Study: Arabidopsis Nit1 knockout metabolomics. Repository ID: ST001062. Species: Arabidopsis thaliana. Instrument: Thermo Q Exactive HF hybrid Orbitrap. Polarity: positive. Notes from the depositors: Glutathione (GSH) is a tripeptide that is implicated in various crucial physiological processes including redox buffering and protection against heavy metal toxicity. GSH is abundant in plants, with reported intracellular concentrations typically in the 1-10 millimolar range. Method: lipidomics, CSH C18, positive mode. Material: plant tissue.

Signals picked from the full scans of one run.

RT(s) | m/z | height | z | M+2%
548 | 531.4936 | 6.9e5 | 1 | -
548 | 273.2582 | 6.8e5 | - | -
548 | 421.3835 | 6.7e5 | 1 | -
548 | 203.1796 | 6.1e5 | - | -
548 | 741.6178 | 6.0e5 | - | -
548 | 667.6184 | 5.8e5 | 1 | -
548 | 196.1741 | 5.7e5 | - | -
548 | 163.1483 | 5.2e5 | - | -
548 | 245.2269 | 5.2e5 | - | -
548 | 257.2267 | 5.2e5 | - | -
548 | 339.3054 | 4.9e5 | - | -
548 | 353.3210 | 4.9e5 | - | -
548 | 463.4304 | 4.8e5 | - | -
548 | 177.1641 | 4.7e5 | - | -
548 | 613.5719 | 4.5e5 | 1 | -
549 | 259.2422 | 7.0e5 | - | -
549 | 599.5561 | 6.3e5 | 1 | -
549 | 214.1021 | 1.4e6 | - | -
551 | 994.3318 | 2.4e6 | 1 | 90
551 | 550.5929 | 1.1e6 | 1 | -
551 | 268.3003 | 1.1e6 | 1 | -
554 | 214.1020 | 1.2e6 | - | -
554 | 214.0743 | 7.4e5 | - | -
554 | 125.3690 | 2.9e6 | - | -
554 | 1156.3303 | 2.3e6 | 1 | 54
554 | 413.2667 | 2.3e6 | 1 | -
554 | 125.7021 | 2.2e6 | - | -
554 | 1129.4358 | 1.8e6 | 1 | 49
554 | 1155.3275 | 1.7e6 | - | -
554 | 1179.3274 | 1.7e6 | 1 | -
554 | 782.7186 | 1.5e6 | 1 | -
554 | 1128.4327 | 1.4e6 | - | -
554 | 654.6189 | 1.2e6 | - | -
554 | 125.8131 | 1.0e6 | - | -
554 | 655.6230 | 8.5e5 | - | -
554 | 1129.5069 | 7.8e5 | - | -
554 | 703.6226 | 4.7e5 | - | -
555 | 282.3241 | 2.4e6 | - | -
555 | 282.0741 | 2.1e6 | - | -
555 | 1129.1712 | 1.4e6 | 1 | 61
555 | 1131.4628 | 1.2e6 | - | -
555 | 1113.2931 | 1.1e6 | 1 | 100
555 | 283.0731 | 9.4e5 | - | -
555 | 126.0321 | 5.1e5 | - | -
555 | 214.0804 | 1.7e6 | - | -
556 | 125.6991 | 5.0e6 | - | -
556 | 125.5911 | 3.2e6 | 3 | -
556 | 125.4802 | 3.1e6 | - | -
556 | 282.5737 | 2.4e6 | - | -
556 | 1129.4645 | 1.8e6 | 1 | -
556 | 282.8235 | 1.6e6 | 2 | -
556 | 282.5836 | 1.4e6 | 2 | -
556 | 282.3341 | 1.4e6 | - | -
556 | 282.0840 | 1.2e6 | - | -
556 | 282.8335 | 9.5e5 | 2 | -
556 | 1116.2906 | 6.8e5 | - | -
556 | 789.5844 | 5.0e5 | - | -
557 | 1198.3957 | 8.6e5 | 1 | -
557 | 794.6805 | 5.2e5 | 1 | -
558 | 191.6648 | 1.5e6 | 2 | -
558 | 191.9155 | 8.3e5 | - | -
558 | 191.6592 | 2.4e6 | 2 | -
558 | 787.5807 | 1.8e6 | 1 | -
558 | 191.9099 | 1.5e6 | - | -
558 | 151.0756 | 9.3e5 | - | -
558 | 829.5659 | 7.3e5 | 1 | -
558 | 599.4832 | 4.7e5 | - | -
558 | 353.2486 | 4.6e5 | - | -
559 | 915.6859 | 6.8e5 | 1 | -
559 | 409.3836 | 5.5e5 | - | -
559 | 873.6957 | 1.6e6 | 1 | 30
559 | 964.8363 | 9.7e5 | 1 | 36
561 | 279.1527 | 7.7e5 | - | -
561 | 880.7200 | 1.8e6 | 1 | 28
561 | 706.6515 | 1.5e6 | 1 | -
561 | 543.4935 | 7.7e5 | 1 | -
561 | 885.6756 | 7.1e5 | 1 | -
561 | 863.6922 | 5.2e5 | 1 | -
561 | 279.1457 | 4.6e5 | - | -
562 | 141.0006 | 4.3e6 | - | -
564 | 920.7725 | 6.1e5 | 1 | -
564 | 995.8636 | 4.8e5 | 1 | -
564 | 999.8156 | 4.6e5 | 1 | 34
565 | 214.1021 | 1.5e6 | - | -
567 | 324.2174 | 1.0e6 | 1 | -
568 | 543.4932 | 5.0e5 | 1 | -
569 | 323.1971 | 4.4e5 | - | -
569 | 160.0760 | 6.9e5 | - | -
570 | 317.1154 | 5.8e5 | 1 | -
573 | 727.6744 | 1.9e6 | 1 | 14
573 | 687.6818 | 1.8e6 | 1 | 12
573 | 704.7084 | 7.0e5 | 1 | -
573 | 896.7888 | 6.0e5 | 1 | 28
574 | 144.1749 | 6.5e5 | - | -
574 | 1068.3510 | 3.0e6 | 1 | 100
574 | 890.0506 | 6.1e5 | - | -
574 | 532.5461 | 5.9e5 | 1 | -
574 | 679.6188 | 5.2e5 | - | -
575 | 410.7786 | 4.8e5 | - | -
576 | 1016.8454 | 3.0e6 | 1 | 31
576 | 1021.8002 | 1.9e6 | 1 | 25
576 | 772.6982 | 7.1e5 | - | -
576 | 477.4465 | 6.2e5 | 1 | -
578 | 133.5902 | 1.2e6 | 3 | -
578 | 133.7014 | 1.0e6 | 3 | -
578 | 133.8123 | 8.2e5 | - | -
578 | 133.5935 | 4.5e5 | 3 | -
582 | 150.0269 | 4.1e6 | - | -
582 | 994.8602 | 2.0e6 | 1 | -
582 | 917.7009 | 7.0e5 | - | -
582 | 772.6979 | 6.2e5 | 1 | -
582 | 1036.8710 | 4.9e5 | - | -
582 | 966.8515 | 4.7e5 | - | -
583 | 918.7037 | 4.8e5 | - | -
583 | 999.8158 | 1.1e6 | 1 | 35
583 | 350.2547 | 8.4e5 | - | -
583 | 679.6190 | 6.4e5 | 1 | 11
583 | 996.8670 | 4.8e5 | 1 | -
584 | 130.1615 | 4.9e5 | - | -
584 | 323.1971 | 5.1e5 | - | -
585 | 731.6541 | 8.0e5 | 1 | -
585 | 726.6985 | 7.7e5 | 1 | -
588 | 922.7874 | 3.2e6 | 1 | 24
588 | 927.7427 | 1.7e6 | 1 | 25
589 | 163.1331 | 1.9e6 | 1 | -
590 | 279.1528 | 8.0e5 | - | -
590 | 214.1056 | 5.6e5 | - | -
592 | 857.7520 | 1.1e6 | 1 | 31
592 | 826.7448 | 6.7e5 | 1 | 23
592 | 817.7596 | 6.6e5 | 1 | 21
592 | 682.6509 | 2.9e6 | 1 | 12
592 | 687.6065 | 1.2e6 | 1 | 16
594 | 812.7292 | 1.7e6 | 1 | 20
594 | 545.5091 | 7.5e5 | 1 | -
594 | 817.6846 | 5.3e5 | 1 | 13
594 | 411.7862 | 6.7e5 | 2 | -
595 | 695.5752 | 4.9e6 | 1 | 14
595 | 1142.3695 | 3.4e6 | - | -
595 | 297.2582 | 5.1e5 | - | -
595 | 1143.3704 | 4.0e6 | 1 | 67
595 | 424.7940 | 5.1e5 | 2 | -
595 | 664.6037 | 4.8e5 | 1 | -
595 | 191.1796 | 4.5e5 | - | -
596 | 203.1797 | 5.3e5 | - | -
596 | 725.5644 | 5.7e5 | 1 | 12
600 | 779.6683 | 8.5e5 | 1 | -
600 | 413.2668 | 3.5e6 | 1 | 5
600 | 817.6848 | 1.4e6 | 1 | 19
600 | 774.7138 | 1.2e6 | 1 | 20
600 | 191.0706 | 1.1e6 | - | -
600 | 477.4463 | 9.7e5 | 1 | -
601 | 545.5091 | 4.2e6 | 1 | 9
601 | 209.0811 | 1.4e6 | 1 | -
601 | 812.7289 | 5.7e5 | 1 | -
603 | 877.7270 | 4.1e6 | 1 | 22
603 | 847.7593 | 7.8e5 | 1 | -
603 | 851.7115 | 6.8e5 | 1 | 24
604 | 214.0742 | 6.7e5 | - | -
604 | 846.7560 | 1.4e6 | - | -
604 | 839.6694 | 6.5e5 | 1 | 12
605 | 834.7139 | 3.7e6 | 1 | 25
606 | 903.7427 | 2.5e6 | 1 | 20
606 | 704.6355 | 1.9e6 | 1 | 18
606 | 409.3835 | 1.8e6 | 1 | 9
606 | 709.5908 | 1.4e6 | 1 | 13
607 | 719.6545 | 3.0e6 | - | -
607 | 670.6506 | 5.6e5 | 1 | -
608 | 723.6064 | 4.4e6 | 1 | 15
608 | 683.5752 | 3.5e6 | 1 | 11
608 | 150.0269 | 3.4e6 | - | -
608 | 1014.8292 | 2.4e6 | 1 | 32
608 | 680.6261 | 1.2e6 | - | -
608 | 1019.7844 | 1.2e6 | 1 | 23
608 | 720.6579 | 1.0e6 | - | -
608 | 747.6084 | 5.5e5 | 1 | -
608 | 1027.8462 | 9.2e5 | 1 | 32
609 | 1022.8917 | 1.5e6 | 1 | 31
609 | 931.7645 | 1.1e6 | 1 | -
609 | 130.1615 | 5.1e5 | - | -
610 | 929.7582 | 4.6e6 | 1 | -
610 | 681.6345 | 1.0e6 | 1 | 21
611 | 132.1385 | 7.1e5 | - | -
612 | 686.6460 | 3.0e6 | 1 | 14
612 | 759.6848 | 2.1e6 | 1 | 14
612 | 754.7294 | 2.0e6 | 1 | 22
612 | 691.6010 | 4.8e5 | 1 | -
613 | 790.7814 | 1.6e6 | 1 | 17
613 | 323.1970 | 4.8e5 | - | -
614 | 425.8020 | 8.3e5 | 2 | -
614 | 950.8183 | 5.7e5 | 1 | -
616 | 994.8596 | 2.0e6 | 1 | 29
616 | 999.8149 | 1.3e6 | 1 | 23
616 | 749.6241 | 4.5e5 | - | -
619 | 675.6091 | 4.5e5 | - | -
619 | 545.5090 | 3.8e6 | 1 | 12
619 | 1000.8504 | 2.9e6 | 1 | 28
619 | 845.7160 | 1.9e6 | 1 | 23
619 | 173.1555 | 7.9e5 | - | -
620 | 713.5644 | 8.7e5 | 1 | 25
620 | 710.6821 | 8.3e5 | 1 | -
